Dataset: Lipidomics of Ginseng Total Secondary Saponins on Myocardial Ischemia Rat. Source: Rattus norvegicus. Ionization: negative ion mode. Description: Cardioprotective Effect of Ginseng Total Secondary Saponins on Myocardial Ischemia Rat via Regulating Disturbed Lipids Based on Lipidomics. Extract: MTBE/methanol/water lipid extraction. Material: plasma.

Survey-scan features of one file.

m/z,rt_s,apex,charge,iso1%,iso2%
857.283,799,2.8e3,-,-,-
858.386,799,2.7e3,2,114,-
857.316,799,2.6e3,-,-,-
858.306,799,2.3e3,2,161,-
859.429,799,1.9e3,-,-,-
857.029,799,1.9e3,3,171,-
889.618,800,5.9e3,1,64,-
951.679,800,2.6e3,-,-,-
926.640,801,3.1e3,-,-,-
901.702,801,3.1e3,-,-,-
664.589,802,5.1e3,1,53,-
627.409,802,4.6e3,-,-,-
924.670,803,4.1e3,-,-,-
782.653,803,4.0e3,-,-,-
782.608,803,3.6e3,-,-,-
769.623,803,3.4e3,-,-,-
871.661,803,3.0e3,-,-,-
897.650,803,1.7e3,-,-,-
870.548,805,4.1e3,1,30,-
879.597,806,4.1e3,-,-,-
802.539,806,2.2e3,-,-,-
832.595,806,2.2e3,-,-,-
888.683,807,5.0e3,-,-,-
602.388,807,4.9e3,-,-,-
717.479,808,3.3e3,-,-,-
845.284,808,1.3e3,-,-,-
890.693,809,6.4e3,1,78,-
435.846,809,4.2e3,-,-,-
904.574,809,4.0e3,-,-,-
889.701,809,3.9e3,-,-,-
971.624,809,3.8e3,1,51,-
844.689,809,3.5e3,-,-,-
456.832,809,3.4e3,-,-,-
846.708,809,2.8e3,-,-,-
1049.640,809,2.5e3,-,-,-
845.336,809,2.4e3,2,90,-
846.795,809,2.0e3,-,-,-
846.822,809,1.8e3,-,-,-
846.923,809,1.7e3,-,-,-
845.388,809,1.6e3,2,120,-
845.932,809,1.6e3,-,-,-
845.923,809,1.5e3,-,-,-
846.875,809,1.5e3,-,-,-
845.396,809,1.5e3,2,134,-
845.406,809,1.2e3,-,-,-
846.497,809,1.0e3,3,200,-
847.120,809,9.3e2,2,112,-
684.615,810,5.3e3,-,-,-
664.626,810,3.7e3,-,-,-
997.624,810,3.2e3,-,-,-
700.603,810,3.2e3,-,-,-
568.363,810,3.2e3,-,-,-
638.610,810,2.7e3,-,-,-
898.692,810,2.6e3,-,-,-
674.587,810,2.3e3,-,-,-
845.315,810,1.9e3,2,137,-
845.959,810,1.7e3,-,-,-
845.088,810,1.1e3,3,161,-
878.644,810,9.9e2,-,-,-
778.563,811,2.2e3,-,-,-
952.676,811,1.7e3,-,-,-
855.661,812,5.3e3,1,76,-
893.605,812,4.2e3,1,63,-
940.646,812,4.0e3,-,-,-
920.626,812,3.8e3,-,-,-
593.356,812,3.3e3,-,-,-
942.688,812,3.3e3,-,-,-
701.606,812,2.5e3,-,-,-
871.581,812,1.8e3,-,-,-
832.646,813,6.1e3,1,36,-
910.662,813,3.5e3,-,-,-
792.533,813,3.1e3,-,-,-
863.655,813,2.6e3,-,-,-
830.562,813,2.3e3,-,-,-
713.500,813,9.7e2,-,-,-
894.549,814,2.6e3,-,-,-
819.551,814,1.6e3,-,-,-
940.701,818,5.9e3,-,-,-
966.693,818,2.8e3,-,-,-
463.839,819,5.5e3,-,-,-
859.920,819,4.6e3,2,55,-
610.419,819,4.3e3,-,-,-
762.514,819,3.5e3,-,-,-
859.989,819,3.4e3,3,83,-
860.072,819,3.3e3,2,117,-
860.101,819,3.2e3,3,114,-
860.930,819,2.8e3,-,-,-
859.430,819,2.8e3,2,127,-
860.858,819,2.8e3,-,-,-
860.958,819,2.6e3,-,-,-
860.044,819,2.3e3,2,94,-
860.172,819,2.2e3,3,86,-
859.323,819,2.2e3,-,-,-
826.538,819,2.1e3,-,-,-
859.206,819,1.6e3,-,-,-
903.717,820,6.4e3,1,41,-
859.419,820,5.0e3,3,224,-
652.625,820,4.9e3,-,-,-
859.397,820,4.8e3,2,78,-
860.823,820,4.3e3,-,-,-
859.898,820,4.0e3,1,65,-
860.840,820,3.8e3,-,-,-
860.029,820,3.8e3,2,69,-
859.945,820,3.7e3,2,99,-
859.365,820,3.6e3,2,131,-
860.017,820,3.6e3,2,54,-
861.006,820,3.5e3,-,-,-
860.868,820,3.2e3,-,-,-
860.885,820,3.0e3,-,-,-
860.912,820,2.9e3,-,-,-
860.002,820,2.9e3,2,66,-
861.028,820,2.9e3,-,-,-
860.306,820,2.8e3,3,249,-
860.268,820,2.7e3,3,220,-
859.242,820,2.5e3,-,-,-
859.303,820,2.5e3,-,-,-
875.597,820,2.5e3,-,-,-
860.988,820,2.5e3,3,79,-
859.174,820,2.5e3,3,176,-
859.385,820,2.4e3,2,142,-
861.126,820,2.3e3,2,123,-
860.114,820,2.2e3,3,117,-
859.289,820,2.1e3,-,-,-
859.074,820,2.1e3,3,136,-
919.664,820,2.1e3,-,-,-
859.278,820,2.0e3,-,-,-
860.286,820,1.9e3,-,-,-
628.413,820,1.8e3,-,-,-
858.992,820,1.6e3,3,170,-
858.925,820,1.4e3,-,-,-
860.786,821,4.7e3,-,-,-
860.805,821,4.4e3,-,-,-
859.959,821,3.6e3,2,72,-
725.511,821,3.0e3,-,-,-
860.477,821,2.7e3,3,179,-
860.923,821,1.7e3,-,-,-
859.128,821,1.7e3,3,184,-
859.031,821,1.5e3,3,248,-
705.615,822,5.5e3,-,-,-
791.491,822,4.9e3,-,-,-
888.715,822,4.7e3,-,-,-
860.600,822,4.0e3,2,56,-
859.357,822,2.6e3,1,78,-
429.856,822,2.1e3,-,-,-
859.226,822,2.1e3,-,-,-
860.386,822,1.8e3,2,123,-
945.675,823,5.0e3,-,-,-
873.679,824,5.7e3,-,-,-
985.639,824,5.3e3,1,48,-
925.680,824,4.3e3,-,-,-
908.625,824,2.5e3,-,-,-
428.344,824,2.4e3,-,-,-
934.641,825,4.2e3,1,42,-
568.363,825,2.6e3,-,-,-
771.640,826,5.2e3,-,-,-
832.666,826,2.5e3,-,-,-
828.569,827,4.5e3,-,-,-
1017.225,827,2.3e3,-,-,-
862.715,828,5.0e3,-,-,-
900.707,828,4.9e3,-,-,-
668.620,828,1.7e3,-,-,-
957.669,829,6.4e3,1,23,-
948.657,829,4.7e3,-,-,-
912.720,829,4.6e3,-,-,-
921.638,829,4.4e3,1,51,-
958.688,829,4.0e3,-,-,-
874.663,829,3.4e3,-,-,-
1010.762,829,2.4e3,-,-,-
738.663,830,4.8e3,-,-,-
984.744,830,4.5e3,-,-,-
999.655,830,4.1e3,-,-,-
813.687,830,3.9e3,1,48,-
751.659,830,3.4e3,-,-,-
436.859,830,3.4e3,-,-,-
872.586,830,1.1e3,-,-,-
780.635,831,3.6e3,-,-,-
872.564,831,2.2e3,1,53,-
873.815,831,1.6e3,-,-,-
748.608,832,5.3e3,-,-,-
833.613,832,1.8e3,-,-,-
790.582,832,1.5e3,-,-,-
413.280,832,1.5e3,-,-,-
878.593,834,5.7e3,-,-,-
880.611,834,2.1e3,-,-,-
916.704,835,5.6e3,1,70,-
890.684,835,4.8e3,-,-,-
847.648,835,2.3e3,-,-,-
829.648,835,1.4e3,-,-,-
874.557,836,8.5e2,-,-,-
786.640,837,3.6e3,-,-,-
925.665,837,2.1e3,1,81,-
966.663,837,1.6e3,-,-,-
427.296,837,9.3e2,-,-,-
854.579,839,6.3e3,1,22,-
682.636,839,3.7e3,-,-,-
716.634,839,3.6e3,-,-,-
828.578,840,4.5e3,-,-,-
832.611,840,3.4e3,-,-,-
847.583,840,3.0e3,-,-,-
680.657,840,2.4e3,-,-,-
